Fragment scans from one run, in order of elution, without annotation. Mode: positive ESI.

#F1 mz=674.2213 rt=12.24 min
mass/charge | height
:-: | :-:
99.081 | 10.5
117.093 | 11.9
225.042 | 9.6
351.239 | 9.9
388.254 | 15.2
403.767 | 9.2
427.163 | 9.5
446.300 | 8.9
454.983 | 10.0
461.314 | 9.5
488.580 | 12.6
512.799 | 9.2
525.371 | 19.0
525.842 | 9.4
537.342 | 9.0
582.419 | 9.2
663.210 | 12.9
663.466 | 12.0
665.480 | 10.0
669.955 | 9.0
670.336 | 10.6
674.222 | 100.0

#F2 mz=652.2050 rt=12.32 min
mass/charge | height
:-: | :-:
107.969 | 15.0
186.137 | 20.7
293.038 | 14.8
317.206 | 16.2
351.734 | 15.7
355.142 | 15.7
381.269 | 15.5
395.268 | 15.0
403.276 | 16.2
415.950 | 17.1
425.245 | 14.8
429.783 | 15.0
438.806 | 15.5
460.318 | 26.1
473.826 | 16.2
482.835 | 15.5
525.374 | 24.6
598.951 | 15.0
614.350 | 15.5
634.188 | 18.1
648.511 | 17.1
652.207 | 100.0

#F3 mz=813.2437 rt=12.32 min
mass/charge | height
:-: | :-:
176.981 | 13.5
179.125 | 12.4
389.268 | 18.0
433.285 | 12.8
482.319 | 13.0
488.653 | 18.2
512.253 | 12.4
548.385 | 13.5
554.381 | 13.5
648.460 | 12.4
700.019 | 16.0
715.983 | 12.4
720.223 | 13.0
764.206 | 21.0
764.544 | 46.2
764.634 | 16.1
764.884 | 21.9
765.182 | 20.8
765.217 | 32.1
765.898 | 14.7
800.762 | 14.3
813.246 | 100.0

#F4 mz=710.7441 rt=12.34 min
mass/charge | height
:-: | :-:
144.079 | 14.7
244.175 | 13.7
255.055 | 11.7
327.245 | 11.7
350.193 | 12.2
352.220 | 12.0
371.229 | 12.2
373.242 | 15.1
381.248 | 11.7
407.268 | 12.0
426.276 | 12.9
440.304 | 12.9
474.836 | 12.2
552.058 | 11.8
570.383 | 12.0
583.400 | 12.2
598.938 | 13.2
649.460 | 17.3
652.721 | 13.9
657.372 | 11.8
674.227 | 13.2
710.738 | 100.0

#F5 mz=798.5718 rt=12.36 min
mass/charge | height
:-: | :-:
158.970 | 6.8
186.129 | 8.1
209.039 | 6.5
223.821 | 5.9
295.204 | 5.9
306.197 | 5.9
371.252 | 6.6
373.761 | 5.9
393.260 | 6.9
438.803 | 6.1
489.344 | 12.5
576.858 | 6.8
621.428 | 7.4
699.728 | 6.6
714.209 | 6.3
737.532 | 6.0
749.122 | 6.2
767.846 | 6.5
781.824 | 6.2
787.153 | 6.3
795.581 | 6.5
798.574 | 100.0

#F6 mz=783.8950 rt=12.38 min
mass/charge | height
:-: | :-:
306.900 | 9.4
351.303 | 11.2
351.739 | 9.5
409.783 | 17.2
429.278 | 9.6
430.283 | 9.6
438.212 | 14.5
438.803 | 10.5
468.821 | 9.4
469.312 | 9.4
524.352 | 10.6
583.427 | 9.4
583.519 | 9.5
689.014 | 10.1
727.521 | 9.4
742.179 | 10.8
748.029 | 10.1
764.221 | 20.4
764.542 | 35.2
764.879 | 10.6
769.053 | 11.5
783.894 | 100.0

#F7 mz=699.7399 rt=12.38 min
mass/charge | height
:-: | :-:
158.969 | 17.9
351.906 | 13.7
360.989 | 12.7
388.258 | 14.2
397.934 | 13.9
405.256 | 13.9
426.297 | 12.0
438.341 | 12.5
440.316 | 12.5
475.001 | 14.8
499.680 | 13.4
511.351 | 13.0
548.426 | 12.0
605.921 | 15.1
663.731 | 14.2
680.716 | 12.2
680.757 | 12.5
685.472 | 17.5
693.985 | 15.1
696.255 | 20.0
696.743 | 12.8
699.737 | 100.0

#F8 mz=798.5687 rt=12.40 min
mass/charge | height
:-: | :-:
186.134 | 5.0
364.236 | 9.4
375.243 | 6.4
403.268 | 5.1
409.281 | 8.4
431.291 | 8.5
431.793 | 4.9
458.312 | 5.9
547.382 | 5.0
571.873 | 5.7
635.455 | 4.9
665.460 | 5.2
670.442 | 5.7
700.729 | 6.6
717.516 | 6.8
722.268 | 5.0
744.887 | 4.9
758.283 | 5.5
779.217 | 4.9
793.544 | 5.0
795.565 | 5.5
798.571 | 100.0

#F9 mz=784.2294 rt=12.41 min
mass/charge | height
:-: | :-:
117.096 | 9.9
157.131 | 6.0
164.917 | 6.1
186.125 | 5.9
215.156 | 8.1
297.126 | 5.9
409.282 | 6.5
439.302 | 8.5
467.833 | 6.1
505.348 | 8.5
525.364 | 14.1
555.383 | 6.1
680.434 | 6.0
681.456 | 6.2
740.202 | 6.1
748.533 | 7.4
764.209 | 10.2
764.536 | 16.3
764.901 | 15.0
767.784 | 5.9
779.622 | 6.5
784.228 | 100.0

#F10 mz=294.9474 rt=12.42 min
mass/charge | height
:-: | :-:
90.979 | 12.7
95.084 | 10.7
115.968 | 85.2
116.974 | 16.8
117.962 | 100.0
118.967 | 10.2
133.980 | 19.7
135.970 | 16.6
149.099 | 14.1
153.986 | 11.3
158.973 | 26.6
179.993 | 11.3
194.101 | 13.1
195.100 | 13.9
206.111 | 10.7
211.953 | 20.1
212.948 | 11.9
229.960 | 13.3
240.159 | 9.6
249.961 | 9.6
257.900 | 11.7
281.168 | 10.5

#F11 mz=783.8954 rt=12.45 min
mass/charge | height
:-: | :-:
115.079 | 3.3
175.141 | 4.7
215.179 | 3.3
351.734 | 3.3
373.233 | 6.3
380.756 | 4.0
388.253 | 4.2
409.279 | 5.4
409.785 | 3.8
437.292 | 3.4
438.302 | 3.7
447.304 | 3.2
467.318 | 4.4
467.822 | 7.1
496.345 | 5.7
554.381 | 3.4
612.433 | 4.3
757.540 | 3.2
764.223 | 4.4
778.870 | 3.2
781.245 | 3.5
783.894 | 100.0

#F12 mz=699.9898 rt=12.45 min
mass/charge | height
:-: | :-:
158.971 | 15.6
354.244 | 17.2
417.269 | 16.1
431.282 | 16.5
440.278 | 16.3
464.667 | 17.0
480.331 | 16.3
482.311 | 16.5
512.024 | 19.8
534.345 | 16.8
562.023 | 15.6
570.391 | 17.2
583.413 | 30.3
611.429 | 17.5
627.433 | 16.3
657.988 | 15.6
659.483 | 16.1
667.918 | 15.9
678.476 | 16.5
680.481 | 20.5
697.765 | 16.5
699.986 | 100.0

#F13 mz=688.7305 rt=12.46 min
mass/charge | height
:-: | :-:
87.864 | 21.2
101.064 | 22.9
157.111 | 21.5
251.016 | 18.4
285.183 | 19.2
342.224 | 19.8
405.280 | 20.3
408.773 | 29.1
426.288 | 19.2
436.293 | 21.2
467.325 | 23.7
482.835 | 18.4
496.844 | 23.4
546.694 | 26.3
579.371 | 18.9
600.086 | 18.6
618.447 | 22.3
633.933 | 18.6
651.943 | 18.6
654.382 | 21.8
684.855 | 18.6
688.730 | 100.0

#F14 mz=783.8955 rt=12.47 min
mass/charge | height
:-: | :-:
248.164 | 2.7
380.263 | 2.8
389.259 | 4.6
438.307 | 5.5
438.805 | 3.0
447.300 | 2.9
466.812 | 3.8
467.324 | 4.5
468.317 | 3.3
495.325 | 3.5
496.337 | 7.3
496.850 | 4.0
497.343 | 3.1
505.348 | 3.3
554.888 | 3.4
583.409 | 7.4
679.488 | 4.8
721.772 | 2.8
764.209 | 3.9
767.779 | 3.3
779.035 | 2.8
783.896 | 100.0

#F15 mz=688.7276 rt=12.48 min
mass/charge | height
:-: | :-:
168.021 | 17.6
177.148 | 17.8
179.123 | 17.8
186.131 | 20.0
289.081 | 18.8
325.008 | 16.8
351.760 | 16.3
396.253 | 16.6
459.079 | 16.8
478.999 | 21.5
533.380 | 18.3
570.068 | 17.8
571.398 | 16.1
597.410 | 18.8
652.426 | 19.0
652.964 | 21.9
671.470 | 17.1
672.818 | 17.8
675.264 | 18.0
682.755 | 25.4
685.464 | 17.6
688.731 | 100.0

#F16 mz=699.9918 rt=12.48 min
mass/charge | height
:-: | :-:
105.099 | 44.0
221.007 | 21.7
224.142 | 27.5
226.961 | 24.5
345.225 | 20.2
374.272 | 20.2
395.256 | 22.0
439.292 | 20.2
441.296 | 23.8
445.276 | 21.1
480.658 | 24.8
488.025 | 20.2
505.332 | 26.0
525.367 | 30.9
560.398 | 29.3
593.432 | 20.2
601.128 | 20.2
601.416 | 21.1
679.419 | 34.2
680.984 | 25.4
696.007 | 26.0
699.990 | 100.0

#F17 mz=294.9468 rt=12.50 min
mass/charge | height
:-: | :-:
115.968 | 93.6
116.062 | 8.9
117.963 | 100.0
118.964 | 8.6
119.957 | 19.9
120.957 | 10.0
133.977 | 14.2
135.848 | 11.0
135.977 | 17.5
140.152 | 10.0
158.971 | 11.2
175.074 | 10.7
191.091 | 13.5
208.016 | 8.6
211.949 | 22.1
213.892 | 10.0
213.959 | 8.9
216.092 | 8.6
221.116 | 9.1
229.960 | 24.5
249.161 | 9.9
293.174 | 9.2

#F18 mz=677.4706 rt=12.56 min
mass/charge | height
:-: | :-:
285.184 | 16.3
342.730 | 15.2
358.241 | 17.7
373.244 | 15.9
400.277 | 17.2
402.258 | 15.2
402.352 | 15.7
421.291 | 18.1
438.316 | 18.1
438.816 | 15.9
469.992 | 18.1
470.315 | 18.1
475.302 | 16.3
496.353 | 21.0
525.363 | 17.2
540.375 | 15.9
641.207 | 15.0
641.466 | 17.2
649.474 | 17.7
663.456 | 27.3
674.742 | 15.2
677.475 | 100.0

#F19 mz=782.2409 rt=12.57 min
mass/charge | height
:-: | :-:
117.096 | 50.6
175.138 | 33.2
186.130 | 40.3
322.218 | 29.4
380.253 | 28.5
409.279 | 33.2
409.783 | 33.2
439.309 | 32.3
467.318 | 100.0
467.830 | 31.2
496.341 | 40.9
496.842 | 28.5
525.362 | 48.2
537.374 | 25.0
545.396 | 26.8
554.387 | 33.5
583.413 | 30.0
612.924 | 35.3
621.422 | 37.1
643.459 | 27.6
679.484 | 24.7
747.537 | 25.0

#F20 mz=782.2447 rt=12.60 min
mass/charge | height
:-: | :-:
117.094 | 70.3
186.130 | 77.8
233.185 | 54.6
331.224 | 70.8
380.254 | 71.3
437.290 | 63.8
438.300 | 90.3
438.805 | 63.2
467.316 | 100.0
496.347 | 96.2
496.838 | 66.5
505.352 | 98.9
525.371 | 58.9
525.865 | 80.5
554.381 | 65.4
554.893 | 85.4
563.396 | 60.5
612.926 | 60.0
679.484 | 98.4
737.511 | 76.2
779.308 | 62.2
780.560 | 57.9

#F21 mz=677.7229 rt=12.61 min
mass/charge | height
:-: | :-:
108.089 | 9.4
194.130 | 8.4
325.226 | 12.5
329.207 | 10.3
380.261 | 9.0
392.924 | 9.5
411.276 | 8.7
427.163 | 10.9
438.287 | 10.7
443.162 | 8.8
489.326 | 9.4
516.699 | 8.7
547.379 | 9.0
554.324 | 8.6
640.556 | 10.3
641.432 | 11.9
642.460 | 8.8
672.043 | 8.8
674.509 | 10.8
674.974 | 8.8
675.986 | 10.8
677.725 | 100.0

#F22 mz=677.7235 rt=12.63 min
mass/charge | height
:-: | :-:
175.137 | 7.0
225.023 | 6.7
331.215 | 8.0
345.225 | 6.8
352.226 | 7.4
357.739 | 7.1
373.245 | 7.9
381.754 | 6.5
395.276 | 8.4
409.276 | 6.6
427.158 | 9.8
461.810 | 9.1
467.323 | 11.6
473.177 | 7.6
474.302 | 6.7
490.327 | 6.6
516.360 | 10.1
533.361 | 6.8
576.088 | 7.9
635.485 | 8.3
674.446 | 7.4
677.723 | 100.0

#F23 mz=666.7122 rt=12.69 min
mass/charge | height
:-: | :-:
158.970 | 19.9
232.085 | 13.8
248.173 | 13.8
304.719 | 17.7
342.731 | 14.4
343.221 | 13.1
361.089 | 13.5
361.157 | 18.9
366.747 | 14.2
373.747 | 12.9
380.244 | 14.0
421.204 | 14.0
431.304 | 15.8
439.280 | 13.3
496.342 | 14.2
562.384 | 13.1
574.892 | 13.1
583.501 | 14.2
584.395 | 13.8
612.910 | 13.8
614.511 | 21.6
666.719 | 100.0

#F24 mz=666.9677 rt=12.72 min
mass/charge | height
:-: | :-:
90.986 | 19.2
162.909 | 19.5
168.993 | 20.1
227.975 | 19.8
262.118 | 22.2
351.170 | 20.7
371.253 | 28.5
373.247 | 27.0
377.915 | 20.1
425.949 | 20.7
439.284 | 21.3
453.810 | 24.9
488.677 | 24.0
497.834 | 19.2
504.354 | 19.8
512.341 | 21.0
513.376 | 22.5
554.398 | 19.5
574.383 | 20.1
591.446 | 21.9
642.946 | 19.5
666.973 | 100.0

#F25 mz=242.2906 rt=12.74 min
mass/charge | height
:-: | :-:
76.066 | 9.8
100.114 | 36.7
130.001 | 6.9
130.162 | 9.8
142.163 | 40.5
143.165 | 16.3
143.185 | 12.0
143.969 | 6.9
144.172 | 8.4
146.020 | 7.2
147.079 | 9.1
154.073 | 11.0
172.119 | 13.4
184.210 | 26.3
185.215 | 12.6
186.228 | 30.3
200.203 | 6.9
200.884 | 7.6
225.097 | 7.6
230.182 | 7.6
240.245 | 8.6
242.293 | 100.0

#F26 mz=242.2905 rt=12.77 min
mass/charge | height
:-: | :-:
100.114 | 27.2
100.960 | 8.8
101.122 | 11.3
116.976 | 4.6
119.065 | 7.8
130.165 | 15.8
131.169 | 6.9
132.968 | 7.0
142.129 | 6.9
142.164 | 100.0
143.169 | 10.2
144.107 | 9.9
179.990 | 7.3
182.096 | 7.0
186.228 | 12.4
187.232 | 6.4
198.219 | 6.0
202.882 | 5.8
210.890 | 4.8
212.108 | 6.5
216.128 | 6.3
242.294 | 52.5

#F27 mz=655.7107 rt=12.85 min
mass/charge | height
:-: | :-:
344.232 | 13.7
349.170 | 14.5
401.948 | 14.5
409.277 | 14.0
417.069 | 15.4
444.211 | 15.4
447.309 | 20.3
461.975 | 15.2
467.323 | 23.8
468.092 | 15.7
475.316 | 16.9
487.083 | 14.7
495.878 | 14.0
583.368 | 14.7
591.414 | 15.7
598.917 | 16.4
612.444 | 13.7
622.796 | 14.7
648.414 | 14.0
652.196 | 14.5
652.465 | 17.9
655.708 | 100.0

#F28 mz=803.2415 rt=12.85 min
mass/charge | height
:-: | :-:
158.967 | 18.6
186.128 | 14.3
215.154 | 15.2
322.221 | 13.1
328.090 | 13.7
409.278 | 13.3
438.307 | 14.8
468.329 | 15.2
496.350 | 26.4
524.423 | 13.9
525.383 | 12.3
554.910 | 15.2
583.400 | 22.1
612.432 | 12.9
632.956 | 12.3
750.203 | 12.3
750.301 | 13.9
762.268 | 13.5
783.558 | 13.1
788.562 | 12.1
795.554 | 14.8
803.243 | 100.0

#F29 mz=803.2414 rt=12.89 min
mass/charge | height
:-: | :-:
157.106 | 9.2
163.013 | 10.4
186.128 | 10.4
231.205 | 10.8
273.205 | 10.3
322.204 | 9.6
332.251 | 11.1
351.227 | 9.2
352.230 | 9.0
397.164 | 9.3
409.263 | 9.9
418.915 | 9.2
435.025 | 9.4
474.003 | 10.8
496.834 | 14.6
563.394 | 13.6
583.920 | 11.8
782.211 | 9.4
791.317 | 9.2
801.060 | 9.0
801.537 | 10.7
803.239 | 100.0

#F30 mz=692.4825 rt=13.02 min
mass/charge | height
:-: | :-:
221.011 | 40.4
283.101 | 31.7
357.911 | 36.7
388.253 | 33.5
409.281 | 29.8
411.278 | 31.2
425.953 | 34.9
435.321 | 36.7
438.299 | 54.6
439.771 | 34.4
453.805 | 36.2
528.023 | 31.2
532.349 | 34.9
535.178 | 31.2
548.044 | 30.3
583.913 | 29.8
613.431 | 43.6
670.469 | 32.1
676.495 | 36.7
678.472 | 65.6
688.707 | 31.2
692.486 | 100.0

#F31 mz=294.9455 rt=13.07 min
mass/charge | height
:-: | :-:
97.956 | 6.9
109.106 | 10.4
115.967 | 100.0
116.977 | 10.3
117.962 | 62.1
119.960 | 15.0
133.976 | 7.6
135.974 | 6.8
137.139 | 7.3
145.101 | 8.9
150.079 | 9.5
177.028 | 8.4
180.120 | 8.8
187.968 | 7.6
211.954 | 9.1
213.972 | 11.8
215.087 | 7.0
224.241 | 7.0
229.968 | 14.2
247.970 | 8.3
248.257 | 7.4
254.291 | 13.1

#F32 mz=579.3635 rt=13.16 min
mass/charge | height
:-: | :-:
107.975 | 12.0
172.036 | 12.4
175.008 | 11.2
175.050 | 11.0
185.079 | 12.0
196.058 | 9.5
218.990 | 9.2
253.044 | 9.4
255.062 | 13.7
300.207 | 10.8
303.969 | 11.3
328.261 | 11.2
330.068 | 9.4
347.058 | 10.1
373.245 | 12.0
410.130 | 10.6
445.078 | 14.6
461.085 | 9.4
464.142 | 9.4
577.281 | 11.5
577.349 | 11.5
579.361 | 100.0

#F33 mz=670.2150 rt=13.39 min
mass/charge | height
:-: | :-:
134.984 | 12.4
163.001 | 17.1
165.100 | 14.5
273.145 | 10.7
312.231 | 12.0
363.252 | 11.3
380.262 | 10.4
402.791 | 11.0
504.335 | 14.8
518.360 | 10.7
525.832 | 12.8
545.900 | 11.5
562.378 | 16.0
583.400 | 10.2
592.392 | 11.5
624.275 | 11.3
625.666 | 12.9
666.254 | 12.6
667.420 | 26.6
668.056 | 11.6
668.421 | 23.0
670.215 | 100.0

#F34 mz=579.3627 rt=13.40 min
mass/charge | height
:-: | :-:
107.971 | 10.3
212.042 | 11.0
213.022 | 9.8
241.049 | 11.2
249.012 | 11.7
260.180 | 10.1
265.886 | 11.5
279.213 | 10.3
287.135 | 13.2
289.146 | 9.8
298.180 | 10.3
299.194 | 11.2
327.234 | 16.8
329.241 | 10.3
359.182 | 9.8
361.148 | 10.0
409.171 | 10.0
429.158 | 10.7
431.092 | 10.1
545.566 | 11.3
575.425 | 11.3
579.362 | 100.0

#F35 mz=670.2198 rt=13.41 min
mass/charge | height
:-: | :-:
163.002 | 32.3
193.011 | 16.3
195.143 | 14.9
203.065 | 14.6
205.149 | 15.8
266.997 | 15.8
320.887 | 16.0
322.716 | 14.4
354.190 | 15.3
355.159 | 17.4
402.787 | 14.4
438.290 | 20.1
444.792 | 16.7
468.331 | 14.6
495.840 | 16.3
504.335 | 15.1
511.351 | 16.7
603.432 | 14.9
666.537 | 18.5
667.418 | 92.0
668.415 | 72.3
670.221 | 100.0

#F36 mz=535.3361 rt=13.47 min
mass/charge | height
:-: | :-:
106.953 | 10.5
119.994 | 13.4
135.003 | 9.5
139.038 | 10.2
147.004 | 9.5
158.967 | 14.1
163.008 | 26.3
229.000 | 10.3
231.888 | 10.2
233.987 | 9.5
271.151 | 11.5
301.219 | 11.4
331.131 | 9.6
342.955 | 10.8
348.979 | 10.3
354.998 | 10.8
355.268 | 9.6
401.147 | 10.8
449.125 | 9.5
449.214 | 10.3
507.721 | 9.5
535.336 | 100.0

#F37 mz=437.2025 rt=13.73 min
mass/charge | height
:-: | :-:
133.000 | 11.1
145.017 | 10.1
163.002 | 10.3
185.133 | 11.7
214.257 | 11.5
223.054 | 10.9
235.028 | 13.0
246.056 | 11.1
250.992 | 11.7
255.096 | 11.1
267.077 | 13.0
267.861 | 14.8
271.078 | 12.3
301.214 | 12.8
309.130 | 10.5
311.125 | 13.6
373.246 | 12.3
393.236 | 16.1
400.161 | 11.5
423.195 | 10.9
435.339 | 19.1
437.203 | 100.0

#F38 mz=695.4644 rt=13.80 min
mass/charge | height
:-: | :-:
79.056 | 40.2
158.017 | 30.4
161.055 | 34.3
177.111 | 31.9
220.996 | 32.9
294.031 | 30.9
314.199 | 36.8
334.201 | 30.9
345.713 | 32.9
369.885 | 36.8
377.262 | 34.8
398.163 | 34.8
415.941 | 32.9
467.326 | 32.9
479.328 | 33.4
508.017 | 33.4
569.870 | 32.9
571.333 | 51.0
633.503 | 30.9
634.925 | 33.4
688.798 | 31.9
695.462 | 100.0

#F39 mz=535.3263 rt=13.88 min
mass/charge | height
:-: | :-:
146.907 | 12.7
148.972 | 10.9
158.015 | 13.5
183.025 | 11.3
199.046 | 10.7
207.000 | 15.1
209.098 | 12.3
239.051 | 11.7
257.064 | 12.5
305.128 | 13.1
314.974 | 10.7
321.118 | 14.1
327.224 | 10.9
329.248 | 13.1
355.987 | 10.7
369.207 | 11.9
380.083 | 10.9
403.165 | 11.7
420.084 | 12.1
467.828 | 10.7
488.451 | 10.9
535.324 | 100.0

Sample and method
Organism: Mus musculus
Acquired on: maXis
Sample: treatment: 2FL in drinking water; material: feces; time: day after treatment: d10; method: C18 reverse phase, positive ESI LC-MS/MS; treatment stage: Post-treatment
Keywords: Metabolomics
